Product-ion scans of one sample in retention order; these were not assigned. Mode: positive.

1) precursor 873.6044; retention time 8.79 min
m/z	Relative intensity
175.1329	103
257.1922	103
307.2654	96
488.2876	84
788.5027	114
790.5017	91
869.5657	506
869.6267	119
870.0695	666
870.1521	95
870.5679	554
871.0659	203
871.6229	554
873.6006	1000

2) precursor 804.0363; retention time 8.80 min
m/z	Relative intensity
157.0928	111
307.2675	131
309.2841	114
310.2837	76
311.2944	73
335.2213	89
800.0036	102
800.5051	131
800.5557	163
801.0217	105
801.5671	610
802.0212	252
802.3648	83
804.0332	1000

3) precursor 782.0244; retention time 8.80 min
m/z	Relative intensity
123.1181	103
161.1522	94
279.1654	101
307.2600	161
309.2755	140
311.2963	99
411.3694	109
545.3478	111
698.4607	113
778.5371	105
779.5092	342
780.0048	434
780.5188	155
782.0203	1000

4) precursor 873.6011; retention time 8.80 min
m/z	Relative intensity
177.1130	68
183.1018	52
790.5302	87
791.0242	70
791.5219	104
869.5688	269
869.6306	88
870.0732	535
870.5756	245
871.0792	148
871.5816	223
871.6098	250
872.0505	73
873.6073	1000

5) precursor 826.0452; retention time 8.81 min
m/z	Relative intensity
101.0589	139
117.0891	120
236.1498	130
307.2621	122
309.2841	408
323.2518	120
369.2225	142
822.5294	379
822.5976	252
823.0690	154
823.5494	450
823.6215	125
824.0378	247
826.0439	1000

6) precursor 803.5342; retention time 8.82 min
m/z	Relative intensity
115.0778	68
176.1401	67
307.2624	280
309.2785	371
310.2881	96
722.9688	74
799.5148	108
800.5331	101
801.0302	130
801.4019	75
801.5221	332
801.5776	276
802.0228	119
803.5279	1000

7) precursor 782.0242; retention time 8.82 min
m/z	Relative intensity
175.1318	94
309.2812	333
513.3696	79
529.3473	79
761.5295	87
770.5033	96
778.0093	94
778.4276	87
778.5234	186
779.5046	466
779.5728	195
779.9965	276
780.5109	484
782.0195	1000

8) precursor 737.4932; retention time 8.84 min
m/z	Relative intensity
262.2538	474
283.2638	158
299.0579	111
307.2629	163
309.2839	290
359.0277	121
562.5149	142
733.5414	158
734.4797	140
734.5201	119
734.9941	116
735.4747	386
735.9681	226
737.4893	1000

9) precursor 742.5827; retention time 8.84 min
m/z	Relative intensity
262.2527	1000
280.2602	220
299.0648	202
307.2648	171
309.2740	231
544.5108	320
562.5160	847
563.5276	341
724.5762	894
725.5800	402
739.5104	443
739.5604	275
740.4858	206
742.5920	171

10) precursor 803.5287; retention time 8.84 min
m/z	Relative intensity
307.2692	152
308.2682	72
309.2788	207
323.2667	93
799.5005	68
799.5414	138
800.0239	96
800.5146	63
800.5723	72
800.6348	58
801.0562	98
801.5001	157
801.5641	384
803.5338	1000

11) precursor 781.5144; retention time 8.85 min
m/z	Relative intensity
117.0929	77
307.2650	111
309.2753	212
777.5060	94
778.0092	62
778.5082	96
778.5576	87
778.5978	64
779.0239	67
779.5007	181
779.5843	128
779.8452	62
780.0067	96
781.5178	1000

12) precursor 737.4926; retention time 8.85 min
m/z	Relative intensity
245.2359	83
262.2553	347
299.0639	269
307.2620	83
309.2786	165
411.3624	89
429.0854	102
724.5706	111
733.5498	148
734.4846	87
735.4734	430
735.5215	208
735.9725	249
737.4956	1000

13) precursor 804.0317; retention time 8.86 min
m/z	Relative intensity
89.0597	57
307.2650	106
308.2698	89
309.2746	168
750.8199	60
800.0253	101
800.5311	263
801.0287	147
801.4930	213
801.5782	194
802.0089	70
802.0507	83
802.5208	397
804.0316	1000

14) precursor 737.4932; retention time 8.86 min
m/z	Relative intensity
121.0993	90
250.2456	86
262.2532	277
283.2626	143
307.2646	88
309.2794	226
724.5757	179
733.9774	86
734.5153	125
735.0208	90
735.4673	241
735.5358	166
735.9794	121
737.4949	1000

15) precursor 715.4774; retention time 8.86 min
m/z	Relative intensity
89.0633	90
147.1237	105
171.1335	103
175.1529	101
242.1134	99
283.2607	122
307.2678	150
309.2824	139
711.5000	111
712.4561	111
713.4516	405
713.5179	612
713.9566	227
715.4756	1000

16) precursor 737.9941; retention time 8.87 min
m/z	Relative intensity
262.2526	324
283.2644	131
309.2824	414
503.1163	70
562.5168	100
717.4940	64
724.5871	76
734.5432	102
734.9971	84
735.4796	204
735.5853	106
735.9761	180
736.4880	416
737.9905	1000

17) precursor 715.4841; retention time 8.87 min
m/z	Relative intensity
307.2592	96
308.2651	100
309.2776	154
311.2626	60
335.1614	66
351.2970	60
400.7513	55
644.4199	68
711.5070	69
712.4924	122
713.5115	274
713.8983	76
713.9772	180
715.4780	1000

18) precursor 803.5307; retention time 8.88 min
m/z	Relative intensity
117.0909	62
307.2693	76
308.2630	62
309.2761	285
323.2642	102
760.0011	57
799.5112	121
799.5829	66
800.5125	161
800.5850	69
801.0638	65
801.5145	99
801.5599	198
803.5309	1000

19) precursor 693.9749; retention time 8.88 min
m/z	Relative intensity
141.1297	179
155.0907	163
282.1534	163
307.2635	337
309.2808	515
393.2164	275
550.3331	173
690.5707	163
690.9561	240
691.4465	531
691.9434	189
691.9987	224
692.4600	1000
693.9681	862

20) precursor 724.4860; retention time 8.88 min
m/z	Relative intensity
159.1205	142
283.2639	133
309.2800	206
349.2744	127
439.3484	127
705.4870	127
720.9985	191
721.4891	297
721.5195	267
721.5889	149
721.9568	249
722.4709	548
722.9771	270
724.4835	1000

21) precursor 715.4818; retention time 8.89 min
m/z	Relative intensity
133.0857	95
177.1137	62
263.2330	70
283.2663	104
307.2573	263
308.2637	88
309.2798	251
311.2941	58
712.4706	74
712.9824	148
713.4634	383
713.5357	282
713.9719	301
715.4786	1000

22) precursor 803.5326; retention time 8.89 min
m/z	Relative intensity
307.2604	125
309.2859	327
715.9800	176
799.5235	168
799.5876	159
800.0150	198
800.5121	139
800.5486	141
800.6320	115
801.0336	235
801.5566	227
801.6119	186
802.0052	164
803.5314	1000

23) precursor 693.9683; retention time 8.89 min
m/z	Relative intensity
192.1830	104
227.2062	104
282.1030	104
307.2652	391
309.2807	310
361.2052	135
409.3018	118
438.7904	115
479.3931	104
690.4733	118
691.4629	542
691.9468	286
692.4646	316
693.9695	1000

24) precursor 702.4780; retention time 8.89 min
m/z	Relative intensity
179.0712	132
181.1658	147
283.2592	165
307.2625	256
309.2768	205
310.2749	139
537.0585	154
551.3674	136
699.4410	143
699.4817	253
699.5385	249
699.9800	249
700.4550	341
702.4676	1000

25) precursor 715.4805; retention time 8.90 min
m/z	Relative intensity
87.0485	48
214.1550	59
217.1906	57
307.2617	123
308.2664	72
309.2780	140
310.2715	74
711.9766	59
712.5203	99
712.5606	75
712.9871	109
713.5001	136
713.9633	132
715.4781	1000

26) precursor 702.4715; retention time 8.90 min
m/z	Relative intensity
177.1196	96
203.1352	96
250.1141	117
309.2763	209
311.2979	101
698.9601	115
699.4825	321
699.5481	257
699.9520	117
700.0177	96
700.4384	227
700.5532	161
700.9521	381
702.4684	1000

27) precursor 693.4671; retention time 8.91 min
m/z	Relative intensity
109.0999	188
141.1259	181
283.2592	212
284.2701	223
307.2614	244
309.2774	544
311.2897	139
612.4196	139
690.4559	202
690.9546	143
691.4443	251
691.4969	376
691.9527	212
693.4698	1000

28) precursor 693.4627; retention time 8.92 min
m/z	Relative intensity
115.0724	39
133.0841	68
215.1364	41
307.2646	94
309.2779	216
310.2809	41
323.2534	52
676.6648	47
690.5039	76
690.8186	61
690.9585	59
691.4597	209
691.9528	223
693.4657	1000

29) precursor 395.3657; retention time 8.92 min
m/z	Relative intensity
97.1029	86
111.1176	100
119.0560	86
133.0967	170
134.1040	113
145.1019	102
159.1142	102
185.1368	105
214.1686	154
241.2006	119
289.1850	81
315.0824	81
393.2151	94
395.3697	1000

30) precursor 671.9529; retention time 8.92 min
m/z	Relative intensity
117.0931	209
120.0932	168
283.2620	225
307.2628	254
309.2842	291
411.3642	156
481.2617	164
654.5932	168
668.4818	357
669.4529	521
669.5327	229
669.7518	188
669.9492	500
671.9491	1000

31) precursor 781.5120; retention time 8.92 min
m/z	Relative intensity
133.0849	52
309.2799	278
310.2776	80
323.2667	56
693.9493	66
694.4558	53
777.5168	111
777.5580	106
778.4910	107
778.5457	201
779.0290	128
779.5298	209
779.6158	114
781.5169	1000

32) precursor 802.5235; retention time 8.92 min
m/z	Relative intensity
186.1260	92
283.2686	106
307.2602	108
309.2822	444
715.4681	190
715.9642	139
784.0170	166
798.5527	145
799.5676	239
799.6121	114
800.5341	172
800.6066	131
801.0024	131
802.5242	1000

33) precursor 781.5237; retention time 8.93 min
m/z	Relative intensity
117.0903	77
307.2643	151
309.2767	146
310.2842	64
693.4694	96
777.5584	80
778.0421	69
778.4951	85
778.5732	66
779.0062	66
779.0402	82
779.4993	162
780.0090	63
781.5150	1000

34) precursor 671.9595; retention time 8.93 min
m/z	Relative intensity
133.0845	220
309.2838	291
310.2790	202
440.3320	161
619.4796	193
630.1370	157
668.9296	229
669.4302	318
669.5063	655
669.6353	161
669.9430	184
670.3680	161
670.4521	247
671.9564	1000

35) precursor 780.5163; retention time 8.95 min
m/z	Relative intensity
121.1003	144
175.1344	334
306.2067	170
307.2553	158
309.2693	284
655.4201	150
693.4540	197
776.5176	185
776.8348	150
777.4208	152
777.4981	273
777.5799	346
778.5484	352
780.5111	1000

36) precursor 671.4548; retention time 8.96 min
m/z	Relative intensity
108.0879	44
177.1103	56
308.2642	51
309.2796	278
310.2854	51
411.3697	45
525.8324	48
668.4555	88
668.5549	50
668.7409	45
668.9236	59
669.4347	140
669.4771	131
671.4526	1000

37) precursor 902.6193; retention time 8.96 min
m/z	Relative intensity
291.2084	75
801.9966	75
825.0355	184
874.0983	81
898.5812	102
898.6160	117
899.5775	203
899.6760	138
900.0260	81
900.0667	123
900.1356	86
900.6283	130
901.1011	92
902.6221	1000

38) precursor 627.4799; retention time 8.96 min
m/z	Relative intensity
209.0773	66
243.9426	71
248.9251	82
271.9334	61
329.0435	59
415.9743	111
542.0098	69
624.0358	1000
624.4755	134
625.0377	222
625.3172	77
625.4529	106
625.6387	119
627.4828	879

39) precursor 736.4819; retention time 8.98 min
m/z	Relative intensity
189.1129	94
263.2346	115
285.2874	97
307.2632	125
309.2798	300
431.7177	99
699.6497	104
732.4829	178
732.6458	102
733.4732	130
733.5071	201
734.4741	137
734.5153	102
736.4852	1000

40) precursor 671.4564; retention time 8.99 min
m/z	Relative intensity
89.0667	73
175.1546	98
194.1035	63
283.2453	96
307.2581	112
309.2786	252
310.2816	92
323.2631	63
359.2716	65
668.4566	87
669.4227	121
669.4729	121
669.9366	90
671.4592	1000

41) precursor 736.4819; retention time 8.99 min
m/z	Relative intensity
217.1552	169
279.2334	94
307.2653	129
309.2798	401
310.2798	131
324.2292	92
683.7949	113
731.0700	101
732.5273	101
732.9774	94
733.4802	117
733.8038	122
734.0213	122
736.4826	1000

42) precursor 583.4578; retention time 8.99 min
m/z	Relative intensity
99.0847	108
99.1123	94
172.1168	68
204.1559	179
223.1337	77
224.1722	85
233.1887	68
251.1246	68
269.8258	88
397.3875	80
483.3539	83
580.5412	114
581.0648	74
583.4600	1000

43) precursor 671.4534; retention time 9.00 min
m/z	Relative intensity
265.1224	44
283.2632	46
303.1414	77
307.2627	94
309.2782	99
310.2813	71
408.7924	39
662.4785	52
667.9462	54
667.9763	59
668.4683	54
669.4696	205
669.5093	80
671.4524	1000

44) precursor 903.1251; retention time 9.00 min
m/z	Relative intensity
87.0446	105
119.0872	77
201.1409	77
233.1746	85
719.3755	87
823.5521	115
899.0594	105
899.6360	113
899.6991	99
900.1285	105
900.6086	181
901.0978	87
901.6108	440
903.1202	1000

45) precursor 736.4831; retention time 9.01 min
m/z	Relative intensity
108.0820	121
123.1220	121
309.2767	252
375.1860	115
411.3607	194
463.3729	146
680.6970	124
718.1735	111
732.4955	182
732.5347	140
733.0235	137
733.5523	217
734.4990	127
736.4794	1000

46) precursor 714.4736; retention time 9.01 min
m/z	Relative intensity
123.1245	82
183.1362	106
307.2861	96
309.2744	148
310.2822	89
323.2532	67
323.2748	102
379.2555	67
444.0044	61
711.5435	143
712.4332	83
712.4838	197
712.5357	134
714.4728	1000

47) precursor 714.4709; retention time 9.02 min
m/z	Relative intensity
83.0889	93
121.1072	91
153.1304	67
264.2469	76
266.1857	80
309.2766	128
354.1935	80
711.4232	74
711.5400	89
712.4691	188
712.5342	145
712.5734	167
712.7864	82
714.4702	1000

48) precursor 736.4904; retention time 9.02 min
m/z	Relative intensity
117.0894	100
123.1190	95
149.0985	107
159.1148	130
203.1303	95
309.2818	259
635.4863	117
732.5500	122
733.4471	117
733.4918	170
733.8226	115
733.9991	145
734.4791	167
736.4841	1000

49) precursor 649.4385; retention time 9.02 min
m/z	Relative intensity
175.1351	106
177.1483	97
212.1034	97
212.1271	90
309.2767	190
395.3892	106
411.3556	132
645.9398	103
646.4595	168
646.5446	206
646.7576	103
647.4287	184
647.5187	171
649.4365	1000

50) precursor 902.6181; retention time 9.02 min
m/z	Relative intensity
175.1274	116
215.1279	101
307.2626	132
736.4734	110
898.6387	103
898.7975	163
899.0817	108
899.5701	108
899.6359	141
900.0796	149
900.1500	103
900.5804	169
900.6779	121
902.6196	1000

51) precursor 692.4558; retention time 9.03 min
m/z	Relative intensity
133.0841	156
239.2395	96
303.1395	168
307.2724	99
309.2802	348
445.3534	99
677.6541	102
688.9693	108
689.4746	108
689.5234	132
689.6238	141
689.9685	180
690.4388	141
692.4585	1000

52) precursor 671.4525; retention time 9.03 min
m/z	Relative intensity
95.0868	82
245.2305	63
283.2658	75
308.2661	84
514.3895	86
633.0400	72
668.6553	72
668.7834	64
668.9617	102
669.4547	82
669.5028	113
669.5341	161
669.9390	64
671.4543	1000

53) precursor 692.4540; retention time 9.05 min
m/z	Relative intensity
79.0515	122
89.0556	181
109.1062	126
133.0872	134
162.9170	146
221.1025	142
309.2754	398
366.1946	134
415.1823	157
496.8405	142
688.9943	197
690.4307	220
690.4824	205
692.4595	1000

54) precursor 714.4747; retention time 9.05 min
m/z	Relative intensity
133.0866	428
139.1142	369
146.0823	405
152.1535	393
244.1762	369
309.2744	726
310.2833	476
323.2569	857
452.7109	381
695.1848	393
711.4922	548
711.5618	714
711.9698	571
712.4737	1000

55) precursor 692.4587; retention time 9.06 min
m/z	Relative intensity
89.0587	249
175.1330	146
243.1581	141
309.2831	230
320.2355	164
338.2862	141
436.2451	207
475.2737	150
635.0879	160
675.4695	183
689.4495	249
690.4677	310
690.6317	207
692.4589	1000

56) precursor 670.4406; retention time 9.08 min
m/z	Relative intensity
101.0618	141
113.1479	113
167.0821	123
281.8522	113
307.2606	116
312.3002	137
436.3007	130
659.4426	120
667.3881	141
667.4813	208
667.9500	194
668.4573	218
668.5515	183
670.4487	1000

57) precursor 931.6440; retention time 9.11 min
m/z	Relative intensity
175.1571	125
309.2787	137
549.3928	94
730.4665	94
846.5439	109
904.0689	112
927.5229	103
927.6776	144
928.1746	122
928.6442	144
929.6608	241
930.0845	116
930.1428	97
931.6389	1000

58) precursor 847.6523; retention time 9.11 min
m/z	Relative intensity
173.0835	167
215.1314	133
309.2794	182
553.3415	114
750.5227	120
843.5466	182
844.0588	191
844.5446	605
845.0521	451
845.5581	262
845.5996	262
845.6280	228
846.0967	142
847.6461	1000

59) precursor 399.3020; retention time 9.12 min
m/z	Relative intensity
82.0727	428
117.9622	444
133.9794	572
196.0947	413
209.9202	492
251.1741	476
285.9583	428
291.9443	397
347.9890	397
367.9973	698
378.0078	826
397.2938	444
397.3145	603
397.3769	1000

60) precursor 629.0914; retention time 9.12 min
m/z	Relative intensity
159.1073	99
160.9861	99
186.1249	105
190.9093	177
233.1891	128
325.2224	134
331.2257	125
514.3692	110
625.4633	105
626.4205	349
626.9206	105
627.4208	250
627.5140	145
629.0900	1000
